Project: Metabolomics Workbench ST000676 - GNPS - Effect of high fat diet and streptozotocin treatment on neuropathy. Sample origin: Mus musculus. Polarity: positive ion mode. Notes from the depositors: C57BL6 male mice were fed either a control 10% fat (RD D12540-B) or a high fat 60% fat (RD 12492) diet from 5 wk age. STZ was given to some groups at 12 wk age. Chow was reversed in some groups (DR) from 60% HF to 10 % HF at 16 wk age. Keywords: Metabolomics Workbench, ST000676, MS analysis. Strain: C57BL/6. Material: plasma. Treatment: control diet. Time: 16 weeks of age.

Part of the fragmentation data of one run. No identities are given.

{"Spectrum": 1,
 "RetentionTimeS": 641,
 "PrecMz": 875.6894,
 "peaks": [[265.258,3.6],[339.292,3.2],[575.502,49.0],[576.508,100.0],[577.521,52.4],[578.527,53.5],[601.520,22.8],[602.523,85.8],[603.539,26.8],[604.546,30.8],[788.616,3.1],[858.767,16.4]]}

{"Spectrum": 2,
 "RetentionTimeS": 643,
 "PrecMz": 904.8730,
 "peaks": [[576.508,5.2],[577.511,8.2],[578.525,9.4],[579.527,8.8],[601.521,3.2],[602.524,10.2],[603.534,41.1],[604.540,92.1],[605.543,100.0],[606.555,11.2],[607.558,12.0],[630.556,9.8],[631.559,13.1],[887.803,16.1],[901.943,3.4]]}

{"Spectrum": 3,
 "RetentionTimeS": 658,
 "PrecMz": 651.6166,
 "peaks": [[81.074,1.9],[163.140,1.0],[205.191,1.6],[207.204,1.0],[245.228,2.1],[259.244,1.0],[273.257,1.7],[281.248,2.3],[287.272,1.5],[307.259,1.1],[349.300,1.6],[363.326,12.8],[369.349,14.6],[371.362,3.7],[375.327,2.5],[389.331,1.3],[389.343,1.1],[651.609,100.0]]}

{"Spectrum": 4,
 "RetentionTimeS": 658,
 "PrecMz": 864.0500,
 "peaks": [[563.538,53.3],[564.544,100.0],[577.525,5.3],[578.522,5.5],[589.527,3.3],[589.554,6.4],[590.546,11.8],[590.576,6.5],[592.577,6.5],[603.527,4.8],[604.516,5.4],[604.547,5.3],[803.859,3.4],[846.793,14.4],[846.818,14.6],[864.044,4.6]]}

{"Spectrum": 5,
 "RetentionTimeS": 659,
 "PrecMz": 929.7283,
 "peaks": [[601.519,1.6],[630.550,3.2],[871.770,42.0],[912.798,1.7],[929.733,100.0]]}

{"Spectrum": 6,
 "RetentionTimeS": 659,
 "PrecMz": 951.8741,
 "peaks": [[102.128,100.0],[103.087,4.9],[103.131,13.6],[301.140,6.2]]}

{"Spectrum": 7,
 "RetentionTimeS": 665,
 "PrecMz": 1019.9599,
 "peaks": [[369.352,40.1],[731.673,1.3],[737.701,3.6],[937.822,9.4],[1019.955,100.0]]}

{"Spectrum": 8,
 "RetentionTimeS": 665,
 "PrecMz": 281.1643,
 "peaks": [[121.029,3.2],[149.023,51.9],[150.026,67.6],[151.028,100.0],[205.087,3.1],[206.088,7.7],[207.091,17.0],[281.165,21.6]]}

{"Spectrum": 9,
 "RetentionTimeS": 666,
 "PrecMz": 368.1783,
 "peaks": [[88.112,100.0],[89.116,47.3],[90.117,6.6],[199.963,4.5],[368.175,3.2]]}

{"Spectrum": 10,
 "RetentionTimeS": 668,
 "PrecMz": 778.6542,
 "peaks": [[193.017,4.2],[209.017,3.4],[221.048,14.7],[461.294,7.4],[473.332,25.6],[491.325,3.8],[696.577,10.0],[719.445,4.1],[719.587,7.6],[725.603,5.1],[725.633,4.1],[731.571,4.5],[731.603,5.3],[743.623,100.0],[760.640,9.3],[761.611,3.5],[761.640,12.1],[778.650,85.6]]}

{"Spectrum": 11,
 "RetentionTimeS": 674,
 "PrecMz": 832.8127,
 "peaks": [[531.521,1.6],[533.532,11.8],[535.544,43.1],[559.547,27.7],[561.559,15.4],[649.520,2.1],[815.794,2.1],[832.813,100.0]]}

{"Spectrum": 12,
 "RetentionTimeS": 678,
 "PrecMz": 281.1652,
 "peaks": [[121.027,4.3],[149.022,60.8],[150.026,86.0],[151.027,100.0],[205.086,4.7],[206.088,7.8],[207.090,19.1],[281.165,23.2]]}

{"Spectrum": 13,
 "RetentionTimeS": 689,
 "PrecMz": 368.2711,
 "peaks": [[88.112,100.0],[89.115,47.8],[90.117,7.4],[199.967,6.1],[266.979,4.9],[323.315,7.3],[368.267,61.5]]}

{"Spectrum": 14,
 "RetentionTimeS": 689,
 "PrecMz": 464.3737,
 "peaks": [[74.097,73.5],[301.133,6.0],[343.006,2.3],[343.022,5.2],[361.970,2.4],[391.293,2.5],[429.297,2.6],[447.113,7.1],[447.369,2.6],[464.376,100.0]]}

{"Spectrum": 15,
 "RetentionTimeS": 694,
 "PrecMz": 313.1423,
 "peaks": [[62.981,5.5],[81.066,4.7],[88.111,5.9],[91.054,81.6],[104.989,5.7],[105.028,20.1],[149.023,100.0],[187.031,10.3],[205.084,32.2],[226.987,12.6],[239.069,5.4],[244.953,10.9],[252.951,14.4],[254.127,5.0],[254.990,5.6],[266.977,6.8],[269.035,34.0],[313.145,53.3]]}

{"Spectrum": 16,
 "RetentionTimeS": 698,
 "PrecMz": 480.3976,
 "peaks": [[88.112,74.2],[89.115,26.2],[167.993,14.8],[462.260,6.1],[463.384,2.9],[480.397,100.0]]}
